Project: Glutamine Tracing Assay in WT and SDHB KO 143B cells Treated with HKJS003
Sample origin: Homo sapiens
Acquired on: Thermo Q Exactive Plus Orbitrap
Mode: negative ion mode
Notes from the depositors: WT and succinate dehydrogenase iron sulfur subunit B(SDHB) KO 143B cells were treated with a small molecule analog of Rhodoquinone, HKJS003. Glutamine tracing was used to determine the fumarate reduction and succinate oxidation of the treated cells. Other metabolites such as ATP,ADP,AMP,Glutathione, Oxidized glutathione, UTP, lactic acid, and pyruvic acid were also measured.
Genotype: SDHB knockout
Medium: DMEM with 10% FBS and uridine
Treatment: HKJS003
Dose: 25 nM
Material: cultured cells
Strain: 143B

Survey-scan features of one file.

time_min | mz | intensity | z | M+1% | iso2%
11.02 | 85.028 | 5.5e5 | - | - | -
11.02 | 113.014 | 4.5e5 | - | - | -
11.04 | 191.019 | 1.3e7 | 1 | 15 | 26
11.04 | 195.033 | 1.3e7 | - | - | -
11.04 | 194.029 | 3.8e6 | - | - | -
11.04 | 196.036 | 3.3e6 | 1 | 4 | 2
11.04 | 173.008 | 1.5e6 | 1 | 16 | 26
11.04 | 177.022 | 1.4e6 | - | - | -
11.04 | 133.032 | 9.4e5 | - | - | -
11.04 | 129.018 | 8.6e5 | 1 | 17 | 24
11.04 | 114.018 | 8.2e5 | - | - | -
11.04 | 176.018 | 5.1e5 | - | - | -
11.04 | 178.025 | 5.0e5 | - | - | -
11.09 | 106.040 | 9.1e6 | - | - | -
11.09 | 136.051 | 7.4e5 | - | - | -
11.16 | 338.989 | 3.0e6 | 1 | 7 | -
11.45 | 157.123 | 2.4e6 | - | - | -
11.60 | 136.051 | 7.2e5 | - | - | -
11.62 | 134.894 | 9.5e5 | - | - | -
11.67 | 370.021 | 4.3e5 | - | - | -
11.87 | 579.028 | 7.7e5 | 1 | 19 | 5
12.01 | 106.040 | 1.1e7 | - | - | -
12.01 | 132.056 | 2.6e6 | - | - | -
12.01 | 157.123 | 2.5e6 | - | - | -
12.01 | 145.051 | 2.1e6 | 1 | 7 | 5
12.01 | 131.035 | 1.5e6 | 1 | 7 | 24
12.01 | 122.035 | 1.4e6 | 1 | 6 | -
12.01 | 136.051 | 1.1e6 | 1 | 6 | -
12.01 | 118.040 | 1.0e6 | 1 | 6 | -
12.01 | 157.051 | 1.0e6 | 1 | 9 | -
12.01 | 130.040 | 1.0e6 | 1 | 8 | 11
12.01 | 171.067 | 9.3e5 | 1 | 10 | -
12.01 | 159.067 | 8.4e5 | 1 | 9 | -
12.01 | 105.045 | 8.3e5 | - | - | -
12.01 | 186.078 | 6.3e5 | 1 | 8 | -
12.01 | 90.008 | 5.8e5 | - | - | -
12.01 | 172.062 | 5.1e5 | - | - | -
12.01 | 161.046 | 5.1e5 | - | - | -
12.01 | 173.046 | 4.3e5 | - | - | -
12.01 | 144.056 | 4.3e5 | - | - | -
12.01 | 198.078 | 4.1e5 | - | - | -
12.08 | 272.884 | 6.9e5 | - | - | -
12.23 | 136.051 | 6.1e5 | - | - | -
12.39 | 157.123 | 2.5e6 | - | - | -
12.39 | 145.097 | 2.1e6 | 1 | 7 | -
12.39 | 136.051 | 8.5e5 | - | - | -
12.49 | 342.045 | 3.9e5 | 1 | 12 | 3
12.50 | 320.063 | 5.1e6 | 1 | 12 | -
12.50 | 325.080 | 4.9e5 | - | - | -
12.50 | 240.051 | 4.7e5 | 1 | 14 | 2
12.51 | 302.052 | 2.2e6 | 1 | 13 | 2
12.59 | 136.051 | 8.6e5 | - | - | -
12.76 | 153.066 | 8.2e5 | 1 | 8 | -
12.88 | 106.040 | 7.7e6 | - | - | -
12.95 | 173.104 | 1.9e6 | - | - | -
13.19 | 93.008 | 4.2e5 | - | - | -
13.21 | 106.040 | 9.5e6 | - | - | -
13.21 | 122.035 | 1.2e6 | 1 | 6 | -
13.21 | 136.051 | 1.0e6 | 1 | 6 | -
13.21 | 149.046 | 4.6e5 | - | - | -
13.26 | 157.123 | 2.4e6 | - | - | -
13.50 | 136.051 | 8.6e5 | - | - | -
13.65 | 106.040 | 8.7e6 | - | - | -
13.77 | 136.051 | 1.1e6 | - | - | -
13.79 | 157.123 | 2.6e6 | - | - | -
14.01 | 157.123 | 2.4e6 | - | - | -
14.11 | 136.051 | 6.9e5 | - | - | -
14.23 | 136.051 | 1.1e6 | 1 | 5 | -
14.23 | 134.894 | 7.4e5 | - | - | -
14.28 | 157.123 | 2.7e6 | - | - | -
14.54 | 136.051 | 9.2e5 | 1 | 7 | -
14.64 | 106.040 | 6.9e6 | - | - | -
14.64 | 136.051 | 7.4e5 | - | - | -
14.98 | 136.051 | 9.3e5 | - | - | -
15.10 | 131.035 | 1.6e6 | - | - | -
15.10 | 122.035 | 1.5e6 | 1 | 5 | -
15.10 | 136.051 | 1.1e6 | 1 | 6 | -
15.10 | 93.008 | 6.1e5 | - | - | -
15.34 | 136.051 | 9.8e5 | - | - | -
15.36 | 157.123 | 2.7e6 | - | - | -
15.51 | 106.040 | 7.0e6 | - | - | -
15.63 | 136.051 | 6.2e5 | 1 | 7 | -
15.80 | 136.051 | 8.3e5 | - | - | -
15.97 | 136.051 | 1.1e6 | - | - | -
15.99 | 122.035 | 1.5e6 | 1 | 5 | -
16.14 | 157.123 | 2.7e6 | - | - | -
16.31 | 136.051 | 9.7e5 | - | - | -
